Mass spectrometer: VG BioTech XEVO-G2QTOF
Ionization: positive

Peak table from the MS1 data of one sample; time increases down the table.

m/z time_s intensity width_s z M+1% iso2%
409.186 767 3.9e2 0 - - -
317.016 767 3.8e2 1 - - -
758.472 767 3.4e2 1 - - -
116.070 767 3.0e2 1 - - -
138.055 767 7.7e2 1 - - -
251.143 767 6.2e2 1 - - -
343.927 767 5.5e2 1 - - -
183.960 767 4.6e2 1 - - -
100.510 767 3.8e2 3 - - -
434.361 767 3.1e2 1 - - -
323.071 767 3.0e2 0 - - -
382.930 767 6.1e2 1 - - -
275.992 767 7.0e2 1 - - -
343.922 767 6.9e2 1 - - -
290.058 767 6.6e2 1 - - -
200.024 767 6.3e2 1 - - -
97.028 767 3.2e2 1 - - -
241.051 767 5.0e2 1 - - -
297.012 767 4.8e2 1 - - -
85.028 767 4.8e2 1 - - -
221.993 767 3.8e2 1 - - -
449.113 767 3.2e2 1 - - -
304.892 767 5.7e2 2 - - -
278.017 767 4.5e2 1 - - -
218.982 767 4.2e2 1 - - -
161.024 767 3.9e2 1 - - -
179.994 767 3.6e2 1 - - -
174.959 767 4.7e2 1 - - -
157.979 767 4.1e2 1 - - -
138.972 767 3.7e2 1 - - -
211.532 767 3.7e2 1 - - -
315.927 767 3.3e2 1 - - -
425.948 767 3.3e2 1 - - -
278.999 767 3.1e2 1 - - -
238.988 767 3.1e2 1 - - -
152.017 767 3.0e2 1 - - -
176.969 767 5.1e2 1 - - -
136.062 767 4.3e2 2 - - -
314.904 767 3.2e2 1 - - -
84.080 767 2.9e2 1 - - -
